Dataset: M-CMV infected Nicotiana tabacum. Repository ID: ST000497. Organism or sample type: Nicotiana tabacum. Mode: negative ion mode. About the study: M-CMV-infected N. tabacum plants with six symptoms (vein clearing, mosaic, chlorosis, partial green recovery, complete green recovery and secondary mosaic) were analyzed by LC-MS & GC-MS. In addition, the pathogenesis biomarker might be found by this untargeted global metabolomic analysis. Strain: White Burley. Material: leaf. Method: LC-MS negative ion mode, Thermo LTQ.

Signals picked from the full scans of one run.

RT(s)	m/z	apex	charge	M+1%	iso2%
176	360.1	7.9e2	-	-	-
176	274.2	7.4e2	-	-	-
176	845.1	7.0e2	-	-	-
176	735.3	6.9e2	-	-	-
176	373.8	6.6e2	-	-	-
176	861.0	6.6e2	-	-	-
176	512.2	5.1e2	-	-	-
176	874.8	4.9e2	-	-	-
177	350.7	2.4e3	-	-	-
177	254.6	2.0e3	-	-	-
177	887.4	8.5e2	-	-	-
177	520.6	8.1e2	-	-	-
177	922.8	7.9e2	-	-	-
177	533.3	6.9e2	-	-	-
177	534.2	5.5e2	-	-	-
177	510.4	5.2e2	-	-	-
177	734.3	4.9e2	-	-	-
177	724.4	9.6e2	-	-	-
177	759.8	4.7e2	-	-	-
178	593.3	1.9e3	1	44	-
178	464.2	1.5e3	-	-	-
178	377.1	6.9e2	-	-	-
178	414.3	2.4e3	-	-	-
178	192.9	1.9e3	-	-	-
178	303.3	7.7e2	-	-	-
178	479.2	6.9e2	-	-	-
178	357.2	5.9e2	1	37	-
178	565.5	5.6e2	-	-	-
179	463.4	5.7e2	-	-	-
179	483.2	4.9e2	-	-	-
179	719.2	9.2e2	1	33	-
179	744.2	5.3e2	-	-	-
180	366.2	4.4e3	1	25	-
180	250.3	1.9e3	-	-	-
180	429.2	1.6e3	-	-	-
180	752.3	4.7e2	-	-	-
180	314.4	7.8e2	-	-	-
181	887.4	9.7e2	-	-	-
181	448.6	5.4e2	-	-	-
181	743.5	4.8e2	-	-	-
181	227.1	2.5e3	-	-	-
181	126.1	1.1e3	-	-	-
182	189.0	3.2e3	-	-	-
182	191.1	2.7e3	-	-	-
182	871.4	1.3e3	1	39	-
182	190.3	1.0e3	-	-	-
182	411.1	6.2e2	-	-	-
182	215.1	3.2e3	1	20	-
182	192.2	1.3e3	-	-	-
182	375.2	1.2e3	-	-	-
182	241.2	1.1e3	-	-	-
182	397.2	9.2e2	-	-	-
182	370.2	5.7e2	-	-	-
182	431.3	5.4e2	-	-	-
182	287.1	5.1e2	-	-	-
183	177.1	1.8e3	-	-	-
183	482.2	1.1e3	-	-	-
183	484.2	1.0e3	-	-	-
183	821.3	9.5e2	1	52	-
183	368.5	7.0e2	-	-	-
183	405.2	4.6e2	-	-	-
183	357.2	1.1e3	-	-	-
183	836.5	8.6e2	-	-	-
183	368.9	8.4e2	-	-	-
183	358.3	6.2e2	-	-	-
183	272.9	5.9e2	-	-	-
184	315.1	1.4e3	-	-	-
184	248.1	7.9e2	-	-	-
184	264.2	7.7e2	-	-	-
184	684.4	3.1e3	-	-	-
184	485.3	1.5e3	1	39	-
184	551.4	1.5e3	1	29	-
184	670.3	1.3e3	1	48	-
184	413.1	1.1e3	-	-	-
184	708.4	1.0e3	1	63	-
184	372.2	8.8e2	-	-	-
184	263.1	8.6e2	-	-	-
184	178.2	8.6e2	-	-	-
184	478.2	6.0e2	-	-	-
185	448.2	2.2e3	1	44	-
185	342.7	1.7e3	-	-	-
185	725.3	1.6e3	1	37	-
185	349.2	1.2e3	-	-	-
185	708.2	9.4e2	1	67	-
185	319.4	5.5e2	-	-	-
185	749.3	5.1e2	-	-	-
186	445.2	2.8e3	1	20	20
186	341.1	1.7e3	-	-	-
186	724.3	1.6e3	-	-	-
186	421.3	1.2e3	-	-	-
186	417.3	8.7e2	-	-	-
186	740.2	6.1e2	-	-	-
186	793.2	5.1e2	-	-	-
186	762.4	5.1e2	-	-	-
186	878.4	4.9e2	-	-	-
186	730.4	9.5e2	1	45	-
186	259.0	6.4e2	-	-	-
186	428.8	6.3e2	-	-	-
186	629.1	6.2e2	-	-	-
186	312.6	5.2e2	-	-	-
186	549.4	5.0e2	-	-	-
187	479.3	1.5e3	-	-	-
187	481.2	1.2e3	-	-	-
187	391.2	7.1e2	1	34	-
187	548.5	6.6e2	-	-	-
187	683.1	1.0e3	-	-	-
188	225.1	1.9e3	-	-	-
188	869.4	4.5e3	1	48	19
188	214.2	1.7e3	-	-	-
188	386.6	1.6e3	-	-	-
188	236.3	9.9e2	-	-	-
188	409.1	9.4e2	-	-	-
188	291.0	8.6e2	-	-	-
188	160.2	7.7e2	-	-	-
188	566.5	7.6e2	-	-	-
188	425.1	6.7e2	-	-	-
188	643.1	6.0e2	-	-	-
188	410.2	5.6e2	-	-	-
188	853.3	5.3e2	1	63	-
189	86.2	1.7e3	-	-	-
189	430.2	1.6e3	-	-	-
189	450.0	1.2e3	-	-	-
189	567.0	7.5e2	1	56	-
189	815.6	5.8e2	-	-	-
189	675.2	4.9e2	-	-	-
189	423.2	7.1e2	-	-	-
189	325.5	6.2e2	-	-	-
189	851.4	5.7e2	-	-	-
189	365.2	4.6e2	-	-	-
190	335.3	2.2e3	-	-	-
190	630.1	2.0e3	-	-	-
190	632.1	1.6e3	1	23	-
190	424.2	9.7e2	-	-	-
190	573.3	9.0e2	-	-	-
190	480.5	8.8e2	-	-	-
190	361.2	8.2e2	-	-	-
190	222.1	7.6e2	-	-	-
190	628.4	7.2e2	-	-	-
190	600.2	6.1e2	-	-	-
190	511.1	3.6e3	1	21	-
190	998.8	3.4e3	-	-	-
190	777.1	3.4e3	-	-	-
190	429.1	2.7e3	-	-	-
190	305.1	2.4e3	1	22	-
190	329.0	2.4e3	1	37	-
190	280.1	2.1e3	-	-	-
190	939.4	1.2e3	1	65	-
190	750.1	1.2e3	1	73	-
190	673.3	1.1e3	1	37	-
190	316.0	1.0e3	-	-	-
190	435.3	9.2e2	-	-	-
190	302.1	8.9e2	-	-	-
190	767.2	8.1e2	-	-	-
190	527.2	7.9e2	1	36	-
190	764.2	6.8e2	-	-	-
190	644.1	5.8e2	-	-	-
190	344.2	5.6e2	-	-	-
190	400.4	5.3e2	-	-	-
190	507.1	3.8e3	-	-	-
190	754.1	3.7e3	1	40	-
190	752.1	3.5e3	1	36	-
190	770.1	3.0e3	1	34	-
190	768.1	2.8e3	-	-	-
190	287.7	2.7e3	-	-	-
190	327.2	2.7e3	-	-	-
190	289.8	2.5e3	-	-	-
190	508.2	2.3e3	-	-	-
190	772.1	1.8e3	-	-	-
190	521.2	1.8e3	-	-	-
190	773.9	1.4e3	1	44	-
190	756.1	1.2e3	1	48	-
190	526.9	1.2e3	-	-	-
190	288.8	1.1e3	-	-	-
190	278.1	9.9e2	-	-	-
190	525.0	6.7e2	-	-	-
190	514.3	5.7e2	-	-	-
190	375.8	5.4e2	-	-	-
190	434.4	5.0e2	-	-	-
191	627.0	2.9e3	-	-	-
191	307.1	1.2e3	1	20	24
191	428.1	1.0e3	-	-	-
191	314.1	1.0e3	-	-	-
191	626.1	9.9e2	-	-	-
191	569.5	9.6e2	-	-	-
191	515.1	9.3e2	-	-	-
191	418.2	8.5e2	-	-	-
191	419.2	7.6e2	-	-	-
191	586.2	6.2e2	-	-	-
191	427.3	5.5e2	-	-	-
191	646.2	5.5e2	-	-	-
191	410.0	5.3e2	-	-	-
191	426.3	4.9e2	-	-	-
191	342.1	4.6e2	-	-	-
191	228.2	3.6e3	-	-	-
191	723.2	2.5e3	1	33	-
191	350.2	2.1e3	-	-	-
191	670.3	1.9e3	-	-	-
191	311.2	8.9e2	-	-	-
191	709.4	8.5e2	-	-	-
191	839.4	7.2e2	1	64	-
191	317.0	7.1e2	-	-	-
191	404.2	6.0e2	-	-	-
191	762.0	5.2e2	-	-	-
191	585.4	4.6e2	-	-	-
192	457.1	9.1e2	-	-	-
192	405.1	7.7e2	-	-	-
192	411.3	7.3e2	-	-	-
192	465.2	7.0e2	-	-	-
192	321.3	6.6e2	-	-	-
192	382.0	5.8e2	-	-	-
192	765.2	5.4e2	-	-	-
192	229.2	4.4e3	-	-	-
192	96.3	1.5e3	-	-	-
192	534.3	8.2e2	-	-	-
192	597.2	6.8e2	-	-	-
192	456.4	6.7e2	-	-	-
192	236.2	5.8e2	-	-	-
192	476.2	5.7e2	-	-	-
193	467.4	1.2e3	-	-	-
193	525.9	1.0e3	-	-	-
193	398.6	9.1e2	-	-	-
193	556.2	6.3e2	-	-	-
193	462.2	7.5e2	-	-	-
193	399.1	7.2e2	-	-	-
193	348.7	6.7e2	-	-	-
193	280.6	5.4e2	-	-	-
193	601.3	5.0e2	-	-	-
194	236.9	1.4e3	-	-	-
194	357.1	8.9e2	-	-	-
194	736.3	6.4e2	-	-	-
194	364.2	4.9e2	-	-	-
194	533.4	4.7e2	-	-	-
194	571.1	4.0e3	1	27	-
194	573.1	1.8e3	1	42	-
194	720.4	1.3e3	1	38	-
194	693.4	1.1e3	1	47	-
194	206.3	1.1e3	-	-	-
194	595.3	6.1e2	-	-	-
194	815.4	5.5e2	-	-	-
194	657.5	5.1e2	-	-	-
194	248.2	4.9e2	-	-	-
195	557.2	1.6e3	1	44	-
195	596.3	6.4e2	-	-	-
195	667.0	6.3e2	1	53	-
195	594.7	5.8e2	-	-	-
195	238.3	5.5e2	-	-	-
195	266.2	5.3e2	-	-	-
195	593.3	5.1e2	-	-	-
195	451.3	1.6e3	1	25	-
195	413.2	1.3e3	1	40	-
195	731.2	1.3e3	1	42	-
195	871.4	1.2e3	1	45	-
195	523.2	8.0e2	-	-	-
195	386.6	5.1e2	-	-	-
195	678.5	4.8e2	-	-	-
196	222.3	8.5e2	-	-	-
196	692.2	4.7e2	-	-	-
196	502.2	4.6e2	-	-	-
196	381.2	4.1e3	-	-	-
196	670.2	2.5e3	1	45	18
196	730.4	1.1e3	-	-	-
196	383.1	4.8e2	-	-	-
196	503.4	4.7e2	-	-	-
197	578.7	7.2e2	-	-	-
197	577.6	5.9e2	-	-	-
197	425.2	9.0e2	-	-	-
197	578.0	6.1e2	-	-	-
197	273.1	5.8e2	-	-	-
197	365.2	5.1e2	-	-	-
198	475.3	1.7e3	-	-	-
198	404.7	6.5e2	-	-	-
198	715.1	6.4e2	-	-	-
198	339.2	6.2e2	-	-	-
198	448.5	5.3e2	-	-	-
198	280.3	5.0e2	-	-	-
198	518.9	1.9e3	-	-	-
198	429.2	1.6e3	-	-	-
198	211.1	1.1e3	-	-	-
198	316.9	6.4e2	-	-	-
198	493.3	6.0e2	-	-	-
198	562.9	6.0e2	-	-	-
198	747.7	5.0e2	-	-	-
198	406.3	4.8e2	-	-	-
198	688.5	4.6e2	-	-	-
199	521.2	4.0e3	1	33	-
199	837.4	3.4e3	1	53	-
199	192.3	8.9e2	-	-	-
199	728.1	4.8e2	-	-	-
199	680.4	4.8e2	-	-	-
199	693.1	4.6e2	-	-	-
199	681.1	1.4e3	1	41	-
199	401.1	1.2e3	-	-	-
199	465.2	7.5e2	-	-	-
199	379.1	7.5e2	-	-	-
199	524.3	5.5e2	-	-	-
199	548.5	5.4e2	-	-	-
199	540.3	4.8e2	-	-	-
200	421.4	6.0e2	-	-	-
200	580.2	4.6e2	-	-	-
200	619.5	4.6e2	-	-	-
200	215.1	1.2e3	-	-	-
200	476.3	1.1e3	-	-	-
200	272.6	8.1e2	-	-	-
200	325.3	6.9e2	-	-	-
200	466.2	5.2e2	-	-	-
201	415.3	1.9e3	-	-	-
201	160.2	1.3e3	-	-	-
201	698.1	1.1e3	1	36	-
201	481.1	9.6e2	-	-	-
201	577.3	9.4e2	-	-	-
201	717.2	6.9e2	-	-	-
201	720.4	6.5e2	-	-	-
201	485.2	5.4e2	-	-	-
201	90.2	2.4e3	-	-	-
201	417.2	1.1e3	-	-	-
201	265.2	9.0e2	-	-	-
201	416.2	8.8e2	-	-	-
201	278.5	6.3e2	-	-	-
202	197.0	1.4e3	-	-	-
202	341.2	1.2e3	-	-	-
202	441.3	1.1e3	-	-	-
202	419.3	6.0e2	-	-	-
202	275.1	5.0e2	-	-	-
203	431.1	3.7e3	1	28	-
203	521.9	1.1e3	-	-	-
203	387.2	1.0e3	-	-	-
203	507.3	5.8e2	-	-	-
203	272.1	5.7e2	-	-	-
203	851.3	4.6e2	1	86	-
203	372.3	5.7e2	-	-	-
203	861.4	5.5e2	-	-	-
203	405.1	5.0e2	-	-	-
204	686.4	9.3e2	-	-	-
204	240.2	7.2e2	-	-	-
204	639.3	4.8e2	-	-	-
204	613.4	4.8e2	-	-	-
204	593.6	4.7e2	-	-	-
204	223.0	1.8e3	-	-	-
204	685.2	1.1e3	-	-	-
204	534.6	4.9e2	-	-	-
205	250.9	1.7e3	-	-	-
205	300.2	1.0e3	-	-	-
205	953.5	5.2e2	-	-	-
205	489.3	4.9e2	-	-	-
206	819.2	1.1e3	1	49	-
206	979.3	8.0e2	1	56	-
206	921.2	7.8e2	-	-	-
206	328.4	6.0e2	-	-	-
206	245.0	3.4e3	1	21	-
206	243.0	3.2e3	-	-	-
206	439.3	7.5e2	-	-	-
206	531.2	6.1e2	-	-	-
206	326.5	4.9e2	-	-	-
206	282.2	4.6e2	-	-	-
207	233.1	9.6e2	-	-	-
207	619.1	7.7e2	-	-	-
207	342.4	7.3e2	-	-	-
207	263.2	7.0e2	-	-	-
207	569.3	6.7e2	1	56	-
207	532.5	6.3e2	-	-	-
207	286.5	4.7e2	-	-	-
207	343.2	2.2e3	-	-	-
207	710.5	6.5e2	-	-	-
207	628.1	6.0e2	-	-	-
207	629.0	4.8e2	-	-	-
207	533.2	4.7e2	-	-	-
208	220.9	2.2e3	-	-	-
208	317.3	1.6e3	-	-	-
208	402.1	1.2e3	1	43	-
208	477.1	1.1e3	1	31	-
208	479.3	9.7e2	1	42	-
208	539.0	8.9e2	-	-	-
208	404.1	8.6e2	-	-	-
208	815.4	8.5e2	-	-	-
208	400.9	7.1e2	-	-	-
208	369.1	7.0e2	-	-	-
208	307.1	6.1e2	-	-	-
208	429.0	5.4e2	-	-	-
208	252.0	1.8e3	-	-	-
208	193.0	1.6e3	-	-	-
208	700.4	1.1e3	1	61	-
208	775.4	8.2e2	-	-	-
208	786.3	6.2e2	-	-	-
208	330.2	5.2e2	-	-	-
208	491.2	5.1e2	-	-	-
208	388.4	4.8e2	-	-	-
208	447.4	4.7e2	-	-	-
209	142.1	3.8e3	-	-	-
209	417.3	9.8e2	-	-	-
209	577.3	8.8e2	1	58	-
209	348.8	5.1e2	-	-	-
209	141.1	1.3e3	-	-	-
209	709.4	1.3e3	-	-	-
209	444.4	9.2e2	-	-	-
209	514.4	8.4e2	-	-	-
209	387.0	7.8e2	-	-	-
209	140.1	7.4e2	-	-	-
209	608.5	6.8e2	-	-	-
209	389.2	5.5e2	-	-	-
209	664.7	5.3e2	-	-	-
